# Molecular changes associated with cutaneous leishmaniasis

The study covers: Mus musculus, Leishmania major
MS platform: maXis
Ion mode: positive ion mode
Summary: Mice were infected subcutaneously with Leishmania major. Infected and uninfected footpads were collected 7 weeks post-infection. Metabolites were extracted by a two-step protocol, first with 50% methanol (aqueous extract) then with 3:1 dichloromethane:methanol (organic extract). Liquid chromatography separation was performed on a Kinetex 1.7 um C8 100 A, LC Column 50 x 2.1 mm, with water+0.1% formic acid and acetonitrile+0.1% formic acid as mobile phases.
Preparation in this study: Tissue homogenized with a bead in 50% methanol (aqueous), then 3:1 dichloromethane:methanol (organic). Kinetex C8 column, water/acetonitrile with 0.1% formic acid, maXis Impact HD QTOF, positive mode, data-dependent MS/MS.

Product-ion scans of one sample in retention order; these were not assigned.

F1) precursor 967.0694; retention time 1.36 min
# large [over 30%]
922.008
# medium [5 to 30%]
84.989,115.037,167.960,319.930,352.015,453.948,543.962,545.953,564.658,565.973,772.556,923.000,924.235

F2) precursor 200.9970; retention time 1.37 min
# large [over 30%]
98.977,116.989,118.969,135.000,153.009
# medium [5 to 30%]
137.029,150.961,154.965,158.977,171.023,172.978,177.009,177.985,195.028

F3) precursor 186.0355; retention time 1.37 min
# large [over 30%]
84.962,121.009,139.021,153.009,181.031
# medium [5 to 30%]
97.011,100.958,116.971,119.033,132.963,134.998,137.038,151.994,163.017

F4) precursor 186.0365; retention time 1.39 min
# large [over 30%]
84.962,97.007,139.021,153.007,181.032
# medium [5 to 30%]
82.948,90.951,98.977,116.972,118.965,135.000,137.044,157.032,163.023

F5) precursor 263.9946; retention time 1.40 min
# large [over 30%]
108.960,150.970,153.008,163.019,167.974,168.983,181.033
# medium [5 to 30%]
90.950,116.984,132.960,134.975,139.017,174.988,193.989

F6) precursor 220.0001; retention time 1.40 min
# large [over 30%]
98.978,116.988,135.000,153.010
# medium [5 to 30%]
108.960,117.994,119.020,131.087,136.003,150.969,154.014,167.974,171.019,172.977

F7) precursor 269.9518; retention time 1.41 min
# large [over 30%]
186.939,203.941,204.949,228.949
# medium [5 to 30%]
150.970,168.928,168.981,185.933,188.988,202.953,206.949,222.958,227.945,245.953

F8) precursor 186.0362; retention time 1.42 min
# large [over 30%]
139.021,181.033
# medium [5 to 30%]
79.000,84.960,97.010,98.977,109.078,116.985,121.009,134.997,137.040,153.010,163.021,163.980

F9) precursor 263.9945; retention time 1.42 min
# large [over 30%]
108.961,134.999,150.972,153.007,163.019,168.980,175.976,181.032,193.990,222.977
# medium [5 to 30%]
91.949,102.970,137.015,139.018

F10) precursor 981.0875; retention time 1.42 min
# large [over 30%]
922.001
# medium [5 to 30%]
173.990,181.957,234.908,247.930,317.932,328.985,341.952,350.977,427.897,431.945,666.649,923.002,924.002

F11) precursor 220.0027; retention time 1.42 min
# large [over 30%]
98.979,116.988,135.000,153.009
# medium [5 to 30%]
150.971,168.982,171.021,172.976
# small [up to 5%]
74.978,135.117,136.999,137.032,154.971,194.992

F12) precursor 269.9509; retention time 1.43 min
# large [over 30%]
203.941,204.949,228.945
# medium [5 to 30%]
108.963,150.969,168.929,185.929,186.936,205.948,206.950,227.940,245.952,251.935,269.950

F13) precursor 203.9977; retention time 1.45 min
# large [over 30%]
121.968
# medium [5 to 30%]
78.955,98.951,98.980,116.987,121.008,123.967,131.963,134.999,139.020,153.009,158.966,163.021,181.033

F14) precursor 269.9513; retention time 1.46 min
# large [over 30%]
203.940,204.948,228.946
# medium [5 to 30%]
168.928,185.930,186.938,202.950,205.948,210.935,227.941,229.944,245.954,246.954,269.955

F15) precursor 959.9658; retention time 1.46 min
# large [over 30%]
957.995
# medium [5 to 30%]
189.947,262.977,299.928,369.943,378.263,405.721,546.807,550.370,655.956,805.955,825.972,843.973,959.972

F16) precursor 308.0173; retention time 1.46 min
# large [over 30%]
150.973,203.940,223.984,224.982
# medium [5 to 30%]
98.954,126.965,136.954,192.009,207.980,222.976,233.940,263.912,266.995,280.124

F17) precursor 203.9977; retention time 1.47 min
# large [over 30%]
121.968
# medium [5 to 30%]
116.989,120.966,123.968,137.034,139.021,153.010,163.019,176.975,181.032
# small [up to 5%]
78.956,90.950,98.952,163.974

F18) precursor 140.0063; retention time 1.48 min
# large [over 30%]
96.997,115.010,116.988,135.000
# medium [5 to 30%]
78.988,79.025,90.950,91.059,98.982,99.981,100.000,120.998,121.012,140.005

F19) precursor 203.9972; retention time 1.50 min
# large [over 30%]
121.968
# medium [5 to 30%]
84.962,98.979,116.975,123.967,134.999,137.038,139.020,153.009,157.002,163.022,181.032
# small [up to 5%]
78.955,181.981

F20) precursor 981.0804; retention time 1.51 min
# large [over 30%]
922.009
# medium [5 to 30%]
148.981,149.951,167.960,265.947,320.919,337.951,339.942,341.950,432.926,565.955,789.896,789.993,923.010

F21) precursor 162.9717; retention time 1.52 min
# large [over 30%]
139.021
# medium [5 to 30%]
79.001,84.963,97.011,121.010,121.969,137.040,141.016,153.007,157.030,158.967
# small [up to 5%]
81.942,142.988,145.009

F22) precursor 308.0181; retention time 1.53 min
# large [over 30%]
116.988,150.973,204.950,222.976,223.983,224.982,266.991
# medium [5 to 30%]
109.957,153.014,203.942,218.816,225.012,240.913,284.995

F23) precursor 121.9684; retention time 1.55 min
# large [over 30%]
121.969
# medium [5 to 30%]
77.040,80.053,80.941,84.962,88.025,95.055,96.023,96.049,98.949,98.976,103.957,104.061

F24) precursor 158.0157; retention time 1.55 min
# large [over 30%]
98.978,116.988,134.999,153.009
# medium [5 to 30%]
108.960,116.970,126.974,134.959,150.968
# small [up to 5%]
84.954,90.950,91.055,117.976,144.957

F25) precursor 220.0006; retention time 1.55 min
# large [over 30%]
98.978,116.988,135.000,153.009
# medium [5 to 30%]
118.971,150.970,171.022
# small [up to 5%]
90.949,91.057,119.020,121.970,134.976,152.971,168.982

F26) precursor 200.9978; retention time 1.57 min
# large [over 30%]
116.989,134.999,153.010
# medium [5 to 30%]
80.942,98.978,118.969,136.957,136.980,150.973,152.975,154.966,172.976,176.984,194.992

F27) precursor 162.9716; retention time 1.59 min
# large [over 30%]
97.011,139.021
# medium [5 to 30%]
79.001,81.942,98.979,105.036,119.031,121.009,121.968,135.001,137.041,153.008,157.027,158.966

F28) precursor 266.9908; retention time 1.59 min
# large [over 30%]
150.970,181.035,186.936,202.953,204.948,223.982,224.982,226.960,227.941
# medium [5 to 30%]
81.074,153.002,168.979,203.942,225.945

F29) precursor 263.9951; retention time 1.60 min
# large [over 30%]
116.989,139.021,150.970,153.008,163.018,181.030,193.989
# medium [5 to 30%]
88.971,90.949,108.960,134.998,157.003,167.974,168.985

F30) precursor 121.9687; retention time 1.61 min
# large [over 30%]
80.054,92.062,121.968
# medium [5 to 30%]
78.037,80.952,80.997,90.940,93.023,95.087,96.997,98.956,100.953,104.971,105.050

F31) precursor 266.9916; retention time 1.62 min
# large [over 30%]
204.948
# medium [5 to 30%]
95.087,98.976,134.999,150.971,153.011,163.021,168.988,181.031,201.944,202.951,203.938,223.983,224.977

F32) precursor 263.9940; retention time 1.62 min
# large [over 30%]
90.951,108.960,116.988,150.973,163.020,167.970,181.033,193.993
# medium [5 to 30%]
135.002,139.019,153.006,168.981,173.985,222.981

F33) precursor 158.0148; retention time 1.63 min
# large [over 30%]
98.978,116.988,134.999,153.009
# medium [5 to 30%]
90.950,142.988
# small [up to 5%]
95.054,98.901,105.075,112.954,132.962,133.986,150.970,152.015

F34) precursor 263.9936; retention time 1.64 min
# large [over 30%]
108.961,134.997,150.973,153.008,168.982,181.034,193.990,222.979
# medium [5 to 30%]
90.952,116.946,132.961,139.021,157.989,170.963

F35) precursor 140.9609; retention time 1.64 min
# large [over 30%]
90.951,98.978,116.970,116.987,134.999
# medium [5 to 30%]
78.986,81.071,98.953,98.996,100.952,118.947,136.917,137.033

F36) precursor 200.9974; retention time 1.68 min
# large [over 30%]
116.989,134.999,153.009
# medium [5 to 30%]
98.981,100.984,118.971,137.033,140.965,150.959,154.968,171.019,172.979,177.984,194.991

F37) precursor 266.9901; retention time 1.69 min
# large [over 30%]
139.018,150.975,153.009,163.020,181.034,202.955,203.938,204.948,222.986,224.983,226.947
# medium [5 to 30%]
186.941,206.985,226.975

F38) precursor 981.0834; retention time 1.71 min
# large [over 30%]
922.014
# medium [5 to 30%]
81.033,148.979,150.978,183.013,203.958,319.935,339.946,353.799,433.940,476.168,649.672,789.983,923.014

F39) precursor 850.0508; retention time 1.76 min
# large [over 30%]
807.999
# medium [5 to 30%]
245.939,543.962,675.976,694.000,808.991,850.046
# small [up to 5%]
175.989,254.969,299.922,431.951,523.958,583.968,655.972

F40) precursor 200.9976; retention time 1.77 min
# large [over 30%]
98.978,116.989,134.998,153.009
# medium [5 to 30%]
95.954,98.956,118.969,137.032,150.974,154.965,171.018,172.980,176.979,194.993

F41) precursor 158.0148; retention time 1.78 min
# large [over 30%]
116.989,135.000,153.010
# medium [5 to 30%]
93.956,98.977,116.968,152.977
# small [up to 5%]
74.944,91.948,94.079,137.033,148.965,150.975,151.971

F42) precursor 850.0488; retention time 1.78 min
# large [over 30%]
808.004
# medium [5 to 30%]
129.991,175.989,245.939,264.938,266.924,315.943,317.940,339.935,563.966,655.974,675.978,808.997,850.042

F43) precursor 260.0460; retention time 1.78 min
# large [over 30%]
98.977,116.989,134.999,153.010
# medium [5 to 30%]
148.965,150.971,161.065,170.986,174.984,175.988,176.029,176.985,177.008,192.994

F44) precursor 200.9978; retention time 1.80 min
# large [over 30%]
98.978,116.988,118.970,134.999,153.010
# medium [5 to 30%]
95.952,117.980,136.957,137.033,150.964,154.968,168.987,172.976,176.030

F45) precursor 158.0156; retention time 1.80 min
# large [over 30%]
98.977,116.989,134.999,153.008
# medium [5 to 30%]
90.948,92.950,96.092,97.054,98.957,106.041,150.968,151.967,155.013
# small [up to 5%]
134.966

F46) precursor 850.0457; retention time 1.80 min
# large [over 30%]
808.002
# medium [5 to 30%]
185.955,233.984,243.938,245.939,319.930,451.957,543.979,563.979,675.979,676.981,694.001,809.008,850.046

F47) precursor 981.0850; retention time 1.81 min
# large [over 30%]
565.955,922.012
# medium [5 to 30%]
92.033,129.059,224.976,260.955,292.924,321.929,341.936,431.960,479.843,563.964,675.980,923.016

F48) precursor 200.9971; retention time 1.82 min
# large [over 30%]
98.978,116.988,134.998,153.008
# medium [5 to 30%]
116.966,118.968,136.956,137.035,150.956,154.964,171.017,172.976,176.978,194.994

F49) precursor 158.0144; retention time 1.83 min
# large [over 30%]
98.977,116.989,134.999,153.010
# medium [5 to 30%]
116.968,151.974
# small [up to 5%]
107.964,111.088,126.964,131.995,137.032,139.075,152.973,153.983

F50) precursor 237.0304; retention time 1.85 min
# large [over 30%]
98.977,116.988,134.999,153.010
# medium [5 to 30%]
91.059,131.087,144.092,150.969,165.040,168.982,169.984,170.982,195.018,197.001

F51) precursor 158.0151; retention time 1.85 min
# large [over 30%]
98.979,116.988,134.999,153.010
# medium [5 to 30%]
74.977,75.948,90.950,108.963,126.970,127.971
# small [up to 5%]
87.010,117.991,151.030,154.009

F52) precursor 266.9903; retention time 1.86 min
# large [over 30%]
150.973,153.007,181.030,186.939,202.958,203.939,204.948,227.943
# medium [5 to 30%]
108.965,137.039,168.921,224.981,228.949,243.953

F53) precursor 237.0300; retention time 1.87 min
# large [over 30%]
98.978,116.987,134.998,153.010
# medium [5 to 30%]
105.047,132.961,150.971,154.017,154.967,168.975,169.987,170.987,171.020,178.918

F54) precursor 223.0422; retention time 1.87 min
# large [over 30%]
78.955,90.950,116.988,121.968,123.967,135.001,174.986,181.031,181.984
# medium [5 to 30%]
98.978,120.981,137.037,153.008,177.013

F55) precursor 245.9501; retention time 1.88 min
# large [over 30%]
150.970,153.009,163.020,204.948
# medium [5 to 30%]
90.950,134.999,137.012,142.958,168.981,181.030,203.937,205.942,226.960,227.936

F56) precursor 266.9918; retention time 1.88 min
# large [over 30%]
181.032,203.942,204.949,224.978
# medium [5 to 30%]
90.950,135.001,139.927,150.970,153.010,167.973,193.905,202.963,205.951,226.963

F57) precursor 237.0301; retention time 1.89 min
# large [over 30%]
98.979,116.989,135.000,150.971,153.010
# medium [5 to 30%]
74.980,91.058,108.963,151.973,152.973,168.984,170.979,171.019,195.026

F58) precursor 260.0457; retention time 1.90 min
# large [over 30%]
98.977,116.987,134.998,153.009
# medium [5 to 30%]
90.951,105.070,126.971,150.974,171.022,174.984,175.989,192.998,198.985,216.996

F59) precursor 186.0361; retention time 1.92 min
# large [over 30%]
98.979,116.987,121.009,134.999,139.021,153.008,181.030
# medium [5 to 30%]
97.010,102.974,137.048,144.951,157.032,161.970,162.961

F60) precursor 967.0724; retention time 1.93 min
# large [over 30%]
922.011
# medium [5 to 30%]
250.916,322.126,339.936,341.932,359.252,462.802,544.953,677.991,789.801,806.468,921.602,923.021,938.873
